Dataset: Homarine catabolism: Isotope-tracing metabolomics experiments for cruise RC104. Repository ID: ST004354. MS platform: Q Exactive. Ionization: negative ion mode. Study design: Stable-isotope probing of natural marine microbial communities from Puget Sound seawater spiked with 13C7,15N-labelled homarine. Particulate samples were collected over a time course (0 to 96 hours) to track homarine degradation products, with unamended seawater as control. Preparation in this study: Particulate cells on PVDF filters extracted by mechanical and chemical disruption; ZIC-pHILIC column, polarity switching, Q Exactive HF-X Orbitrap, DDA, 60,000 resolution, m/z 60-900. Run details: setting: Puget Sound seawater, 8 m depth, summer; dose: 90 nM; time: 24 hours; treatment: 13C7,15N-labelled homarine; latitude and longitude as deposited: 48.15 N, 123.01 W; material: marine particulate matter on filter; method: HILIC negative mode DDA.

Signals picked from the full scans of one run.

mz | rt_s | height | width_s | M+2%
61.017 | 1064 | 1.1e5 | 6 | -
61.000 | 1068 | 1.2e5 | 12 | -
61.017 | 1072 | 1.5e5 | 10 | -
214.081 | 1073 | 1.3e5 | 11 | -
75.993 | 1078 | 1.9e5 | 253 | -
214.081 | 1083 | 1.3e5 | 28 | -
61.017 | 1085 | 1.1e5 | 7 | -
61.017 | 1085 | 1.1e5 | 6 | -
61.115 | 1092 | 9.5e4 | 7 | -
122.035 | 1095 | 1.6e5 | 21 | -
107.043 | 1095 | 1.1e5 | 6 | -
131.035 | 1095 | 1.0e5 | 8 | -
61.017 | 1096 | 9.3e4 | 9 | -
61.000 | 1100 | 1.1e5 | 14 | -
61.987 | 1108 | 8.8e5 | 10 | -
214.081 | 1108 | 1.2e5 | 11 | -
131.035 | 1110 | 1.2e5 | 6 | -
86.023 | 1115 | 9.8e4 | 126 | -
92.024 | 1116 | 1.8e5 | 21 | -
61.987 | 1121 | 9.0e5 | 11 | -
61.017 | 1121 | 1.2e5 | 18 | -
76.990 | 1123 | 2.3e5 | 172 | -
61.017 | 1124 | 1.2e5 | 10 | -
61.000 | 1129 | 1.1e5 | 18 | -
214.081 | 1130 | 1.4e5 | 20 | -
61.001 | 1133 | 1.3e5 | 6 | -
61.987 | 1134 | 1.1e6 | 12 | -
61.017 | 1134 | 1.2e5 | 4 | -
214.081 | 1135 | 1.8e5 | 11 | -
105.045 | 1135 | 1.2e5 | 18 | -
131.035 | 1135 | 1.1e5 | 12 | -
61.995 | 1137 | 2.0e6 | 247 | -
61.017 | 1137 | 1.1e5 | 11 | -
61.000 | 1138 | 1.5e5 | 9 | -
141.000 | 1138 | 9.5e4 | 5 | -
76.990 | 1139 | 2.2e5 | 25 | -
61.115 | 1140 | 1.3e5 | 10 | -
68.013 | 1143 | 1.6e5 | 18 | -
214.080 | 1143 | 1.5e5 | 14 | -
61.001 | 1144 | 1.3e5 | 12 | -
61.995 | 1145 | 1.8e6 | 5 | -
61.017 | 1145 | 1.1e5 | 4 | -
115.075 | 1146 | 9.2e4 | 112 | -
61.987 | 1147 | 9.4e5 | 88 | -
61.000 | 1147 | 1.3e5 | 8 | -
61.017 | 1161 | 1.4e5 | 9 | -
61.017 | 1164 | 1.2e5 | 12 | -
131.035 | 1167 | 1.2e5 | 19 | -
214.081 | 1171 | 1.1e5 | 9 | -
61.115 | 1176 | 1.0e5 | 13 | -
61.000 | 1187 | 1.5e5 | 17 | -
61.017 | 1188 | 1.9e5 | 6 | -
283.264 | 1188 | 1.1e5 | 7 | -
61.017 | 1189 | 1.5e5 | 7 | -
214.081 | 1189 | 1.5e5 | 22 | -
212.055 | 1190 | 9.5e4 | 22 | -
131.035 | 1192 | 1.1e5 | 16 | -
132.056 | 1196 | 3.8e5 | 55 | -
61.001 | 1196 | 1.2e5 | 24 | -
131.035 | 1196 | 1.2e5 | 17 | -
214.081 | 1197 | 1.2e5 | 16 | -
61.017 | 1202 | 1.2e5 | 9 | -
157.051 | 1211 | 9.3e4 | 45 | -
214.081 | 1214 | 1.1e5 | 8 | -
131.035 | 1222 | 1.8e5 | 20 | -
92.024 | 1223 | 2.5e5 | 69 | -
214.081 | 1225 | 1.1e5 | 9 | -
61.017 | 1226 | 1.2e5 | 8 | -
61.000 | 1229 | 1.3e5 | 6 | -
61.017 | 1230 | 1.6e5 | 6 | -
61.001 | 1232 | 1.0e5 | 18 | -
214.081 | 1234 | 1.0e5 | 5 | -
61.987 | 1240 | 7.7e5 | 12 | -
214.080 | 1242 | 1.1e5 | 26 | -
172.976 | 1242 | 1.0e5 | 501 | -
61.016 | 1248 | 1.4e5 | 12 | -
61.017 | 1249 | 1.2e5 | 9 | -
132.056 | 1251 | 3.9e5 | 36 | -
145.051 | 1251 | 2.7e5 | 29 | -
131.035 | 1251 | 1.4e5 | 18 | -
214.081 | 1251 | 1.2e5 | 30 | -
157.051 | 1252 | 1.1e5 | 18 | -
125.034 | 1252 | 1.0e5 | 31 | -
61.017 | 1259 | 1.0e5 | 10 | -
131.035 | 1261 | 1.7e5 | 5 | -
90.008 | 1261 | 1.0e5 | 23 | -
61.001 | 1262 | 1.1e5 | 9 | -
61.017 | 1266 | 1.6e5 | 5 | -
145.051 | 1267 | 2.2e5 | 13 | -
61.115 | 1267 | 9.8e4 | 10 | -
61.017 | 1271 | 9.6e4 | 8 | -
61.001 | 1273 | 1.1e5 | 8 | -
61.987 | 1284 | 7.6e5 | 18 | -
61.017 | 1288 | 1.3e5 | 11 | -
213.074 | 1301 | 2.9e5 | 73 | -
131.035 | 1302 | 1.5e5 | 14 | -
141.000 | 1302 | 1.1e5 | 35 | -
81.044 | 1303 | 2.4e5 | 137 | -
61.017 | 1303 | 1.7e5 | 14 | -
61.995 | 1304 | 2.6e6 | 141 | -
214.081 | 1304 | 1.6e5 | 23 | -
61.115 | 1305 | 1.7e5 | 11 | -
132.056 | 1307 | 4.4e5 | 42 | -
61.001 | 1308 | 1.7e5 | 14 | -
62.996 | 1309 | 2.2e6 | 242 | -
74.992 | 1309 | 1.5e6 | 428 | -
61.987 | 1309 | 1.0e6 | 19 | -
94.992 | 1309 | 3.6e5 | 199 | -
214.081 | 1309 | 1.5e5 | 20 | -
61.115 | 1309 | 1.5e5 | 7 | -
61.017 | 1310 | 1.0e5 | 8 | -
109.039 | 1314 | 1.0e6 | 29 | -
83.024 | 1317 | 1.0e6 | 25 | -
61.995 | 1320 | 1.8e6 | 5 | -
61.017 | 1320 | 1.2e5 | 5 | -
61.987 | 1322 | 7.4e5 | 6 | -
61.000 | 1322 | 1.6e5 | 12 | -
74.992 | 1324 | 1.4e6 | 25 | -
131.035 | 1325 | 2.1e5 | 40 | -
61.987 | 1328 | 7.2e5 | 8 | -
61.017 | 1328 | 1.4e5 | 7 | -
61.017 | 1334 | 1.2e5 | 5 | -
61.115 | 1337 | 1.1e5 | 19 | -
91.029 | 1339 | 6.9e5 | 59 | -
82.028 | 1339 | 3.1e5 | 46 | -
61.001 | 1339 | 1.3e5 | 25 | -
132.056 | 1340 | 5.0e5 | 30 | -
61.987 | 1341 | 6.6e5 | 6 | -
61.995 | 1344 | 1.4e6 | 5 | -
61.017 | 1346 | 1.1e5 | 6 | -
61.987 | 1347 | 6.5e5 | 7 | -
61.017 | 1349 | 1.4e5 | 7 | -
131.035 | 1352 | 1.4e5 | 10 | -
61.987 | 1354 | 6.2e5 | 11 | -
61.115 | 1356 | 9.2e4 | 10 | -
132.056 | 1363 | 4.8e5 | 32 | -
131.035 | 1363 | 1.7e5 | 12 | -
214.081 | 1365 | 1.1e5 | 12 | -
214.080 | 1369 | 1.1e5 | 8 | -
131.035 | 1370 | 1.3e5 | 6 | -
61.017 | 1370 | 1.2e5 | 7 | -
61.001 | 1371 | 1.4e5 | 11 | -
61.017 | 1373 | 9.8e4 | 5 | -
65.013 | 1376 | 3.0e5 | 22 | -
94.992 | 1377 | 5.1e5 | 80 | -
206.952 | 1379 | 1.3e5 | 495 | -
190.974 | 1380 | 1.2e5 | 473 | -
61.017 | 1381 | 1.5e5 | 10 | -
131.035 | 1382 | 2.3e5 | 16 | -
214.080 | 1382 | 1.2e5 | 25 | -
61.017 | 1383 | 1.7e5 | 6 | -
134.981 | 1384 | 1.5e5 | 128 | -
75.993 | 1390 | 3.0e5 | 305 | -
61.000 | 1390 | 1.6e5 | 26 | -
90.970 | 1392 | 2.9e6 | 574 | -
132.983 | 1392 | 5.9e5 | 534 | -
133.984 | 1392 | 1.6e5 | 137 | -
148.961 | 1393 | 4.2e5 | 538 | -
76.990 | 1394 | 3.4e5 | 302 | -
61.017 | 1396 | 1.4e5 | 10 | -
107.024 | 1397 | 6.4e5 | 21 | -
131.035 | 1397 | 2.9e5 | 8 | -
74.992 | 1400 | 2.2e6 | 122 | -
214.080 | 1400 | 1.1e5 | 38 | -
94.992 | 1401 | 4.8e5 | 10 | -
96.959 | 1402 | 1.6e6 | 4 | -
61.987 | 1402 | 8.6e5 | 43 | -
100.984 | 1402 | 7.2e5 | 6 | -
162.959 | 1402 | 3.2e5 | 6 | -
118.941 | 1402 | 2.5e5 | 8 | -
122.966 | 1402 | 2.3e5 | 8 | -
180.957 | 1402 | 2.2e5 | 5 | -
144.974 | 1402 | 1.7e5 | 6 | -
98.965 | 1402 | 1.3e5 | 37 | -
228.931 | 1402 | 1.3e5 | 8 | -
96.968 | 1404 | 3.7e5 | 59 | -
61.115 | 1404 | 1.2e5 | 5 | -
107.024 | 1407 | 7.1e5 | 10 | -
75.007 | 1407 | 3.5e5 | 32 | -
66.008 | 1412 | 5.0e5 | 11 | -
107.024 | 1413 | 8.7e5 | 5 | -
157.051 | 1413 | 1.8e5 | 81 | -
61.017 | 1413 | 1.6e5 | 17 | -
65.013 | 1414 | 9.4e5 | 23 | -
131.035 | 1414 | 2.9e5 | 15 | -
94.992 | 1416 | 5.2e5 | 14 | -
96.959 | 1419 | 1.0e6 | 4 | -
100.984 | 1419 | 6.1e5 | 4 | -
144.974 | 1419 | 1.4e5 | 4 | -
61.000 | 1420 | 2.3e5 | 11 | -
107.024 | 1422 | 9.1e5 | 11 | -
74.023 | 1423 | 5.1e5 | 21 | -
74.023 | 1428 | 6.7e5 | 6 | -
61.017 | 1429 | 1.5e5 | 6 | -
94.992 | 1430 | 5.1e5 | 49 | -
143.045 | 1430 | 1.3e5 | 16 | -
131.035 | 1431 | 2.8e5 | 5 | -
65.997 | 1433 | 7.5e5 | 22 | -
61.017 | 1435 | 2.4e5 | 12 | -
94.979 | 1436 | 8.0e5 | 4 | -
61.017 | 1438 | 1.1e5 | 13 | -
74.023 | 1439 | 8.7e5 | 11 | -
61.000 | 1440 | 2.6e5 | 20 | -
96.959 | 1443 | 4.3e5 | 5 | -
131.035 | 1445 | 2.8e5 | 13 | -
94.979 | 1446 | 7.7e5 | 13 | -
61.017 | 1447 | 2.8e5 | 7 | -
74.023 | 1449 | 9.7e5 | 9 | -
61.115 | 1449 | 2.3e5 | 23 | -
83.993 | 1449 | 1.1e5 | 60 | -
61.017 | 1451 | 2.5e5 | 5 | -
96.959 | 1455 | 1.7e6 | 4 | -
94.979 | 1456 | 6.8e5 | 11 | -
61.001 | 1456 | 1.9e5 | 14 | -
100.003 | 1460 | 4.6e5 | 32 | -
162.030 | 1461 | 1.5e5 | 51 | -
100.003 | 1463 | 4.8e5 | 5 | -
131.035 | 1463 | 3.2e5 | 18 | -
61.017 | 1464 | 3.7e5 | 12 | -
153.029 | 1465 | 2.6e5 | 46 | -
109.003 | 1466 | 1.8e5 | 26 | -
106.016 | 1469 | 9.5e4 | 32 | -
141.965 | 1472 | 1.1e5 | 15 | -
61.017 | 1472 | 1.4e5 | 6 | -
131.035 | 1477 | 3.1e5 | 9 | -
106.016 | 1477 | 1.1e5 | 10 | -
162.030 | 1478 | 1.6e5 | 5 | -
153.029 | 1479 | 3.0e5 | 10 | -
176.046 | 1479 | 2.4e5 | 49 | -
71.012 | 1482 | 1.6e5 | 39 | -
61.017 | 1483 | 3.8e5 | 11 | -
176.045 | 1485 | 1.7e5 | 5 | -
61.036 | 1486 | 1.2e5 | 8 | -
61.017 | 1488 | 5.2e5 | 12 | -
131.035 | 1490 | 3.4e5 | 12 | -
121.027 | 1490 | 1.0e5 | 8 | -
61.001 | 1491 | 3.2e5 | 5 | -
124.971 | 1491 | 1.1e5 | 9 | -
357.883 | 1493 | 1.2e5 | 6 | -
164.046 | 1498 | 6.6e5 | 74 | -
